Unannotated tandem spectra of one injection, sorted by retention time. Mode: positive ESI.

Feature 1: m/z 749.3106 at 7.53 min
strong (>30%): 97.032 204.091 405.027
medium (5-30%): 138.061 227.076 274.986 292.997 307.047 366.156 528.194

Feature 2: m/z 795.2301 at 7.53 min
strong (>30%): 184.084
medium (5-30%): 99.120 125.000 168.044 183.193 215.069 241.736 299.115 442.985 448.769

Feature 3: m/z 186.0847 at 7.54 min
strong (>30%): 71.075 86.098 100.992 127.011
medium (5-30%): 60.082 88.105 98.988 104.110 126.007 186.084

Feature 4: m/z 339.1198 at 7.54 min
strong (>30%): 184.080
medium (5-30%): 86.097 125.004
weak (<5%): 88.104 100.994 126.004 127.008

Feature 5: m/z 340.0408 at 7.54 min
strong (>30%): 86.101 184.077 262.955
medium (5-30%): 60.082 185.085 218.925 236.938 280.961 322.036 340.038

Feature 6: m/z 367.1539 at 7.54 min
strong (>30%): 184.080
medium (5-30%): 86.098 104.110
weak (<5%): 125.004

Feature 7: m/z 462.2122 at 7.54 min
strong (>30%): 184.078
medium (5-30%): 86.100 104.112 341.031 462.215
weak (<5%): 73.053 125.006 147.069 197.113 347.191

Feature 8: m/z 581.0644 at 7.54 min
strong (>30%): 97.032
medium (5-30%): 227.076 274.986 307.054 325.054 341.023 347.178 405.016 462.221
weak (<5%): 70.064

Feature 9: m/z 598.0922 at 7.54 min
strong (>30%): 97.032 405.027
medium (5-30%): 274.981 292.995 307.049
weak (<5%): 227.072

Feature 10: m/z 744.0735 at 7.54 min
strong (>30%): 97.029 405.027
medium (5-30%): 227.070 274.981 292.993 307.042 427.014 603.046
weak (<5%): 177.003 209.068

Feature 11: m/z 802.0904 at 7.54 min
strong (>30%): 184.082 546.088 626.035 802.094
medium (5-30%): 104.110 132.114 197.008 427.003 603.049 671.736

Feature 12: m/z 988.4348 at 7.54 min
strong (>30%): 988.425
medium (5-30%): 42.910 65.984 162.179 163.882 184.080 188.224 237.886 418.145 626.052

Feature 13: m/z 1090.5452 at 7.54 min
strong (>30%): 1090.538
medium (5-30%): 54.022 204.095 239.950 738.327 785.922 988.412 988.862 993.154 1087.171

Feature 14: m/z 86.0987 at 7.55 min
strong (>30%): 56.050 58.065 71.076 76.919 82.920
medium (5-30%): 41.039 41.914 42.036 43.042 43.911

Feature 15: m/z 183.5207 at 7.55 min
strong (>30%): 86.100 98.987 125.004
medium (5-30%): 45.035 60.082 71.075 104.110
weak (<5%): 56.051 80.975 166.069

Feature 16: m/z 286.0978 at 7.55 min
strong (>30%): 71.076 86.100 98.987 125.004
medium (5-30%): 60.084 80.976 104.110 184.080 209.013
weak (<5%): 166.066

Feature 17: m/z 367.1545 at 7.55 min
strong (>30%): 184.080
medium (5-30%): 104.110
weak (<5%): 86.098 125.004

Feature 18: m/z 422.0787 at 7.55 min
strong (>30%): 97.031
weak (<5%): 113.037 184.080 227.072

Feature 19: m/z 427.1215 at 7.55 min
strong (>30%): 97.031 244.049
medium (5-30%): 86.100 350.038 368.047 427.116
weak (<5%): 177.041 200.939 227.076 409.116

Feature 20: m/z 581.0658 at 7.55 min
strong (>30%): 97.031
medium (5-30%): 176.998 227.068 244.047 274.977 325.059 347.039 368.041 405.027
weak (<5%): 209.052

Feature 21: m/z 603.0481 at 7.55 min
strong (>30%): 427.008
weak (<5%): 200.941 249.054 296.963 329.026 347.037

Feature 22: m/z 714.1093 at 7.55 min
strong (>30%): 405.027 427.008
medium (5-30%): 97.031 134.048 200.945 249.051 274.991 296.966 299.195 329.037

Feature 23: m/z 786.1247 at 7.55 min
strong (>30%): 184.078
medium (5-30%): 530.112 610.096
weak (<5%): 86.101 125.003 206.066 405.042

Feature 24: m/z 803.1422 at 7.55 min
strong (>30%): 223.085
medium (5-30%): 134.028 184.082 626.056 627.045
weak (<5%): 70.065 86.104 88.009 203.917 547.078

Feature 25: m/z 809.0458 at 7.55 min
strong (>30%): 405.027
medium (5-30%): 97.032 274.988 292.993 307.040 484.996 501.053 809.051
weak (<5%): 223.081 325.059

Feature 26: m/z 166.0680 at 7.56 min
strong (>30%): 71.077 84.001 86.102 103.059 120.085
medium (5-30%): 58.068 60.958 74.024 77.036 78.999

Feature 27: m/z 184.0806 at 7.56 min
strong (>30%): 86.098 98.987 125.004
medium (5-30%): 45.035 60.082 71.076 104.110
weak (<5%): 166.068 184.080

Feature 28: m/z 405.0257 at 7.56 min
strong (>30%): 86.100 97.031 98.987 125.004
medium (5-30%): 60.082 71.076 104.112 184.080
weak (<5%): 56.051 113.038

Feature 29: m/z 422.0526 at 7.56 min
strong (>30%): 97.031
weak (<5%): 113.038

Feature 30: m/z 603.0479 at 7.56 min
strong (>30%): 427.011
medium (5-30%): 97.032
weak (<5%): 200.937 296.966 329.029 347.037

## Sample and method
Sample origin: Homo sapiens
Mass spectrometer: ABI Sciex 6600 TripleTOF
Strain: MCF-7
Genotype: YEATS8 knockdown
Material: breast cancer cells
Sample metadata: sample source: MCF-7 cell; chromatography: Reversed phase; ACQUITY UPLC BEH Amide (100 x 2.1mm,1.7um)
Study: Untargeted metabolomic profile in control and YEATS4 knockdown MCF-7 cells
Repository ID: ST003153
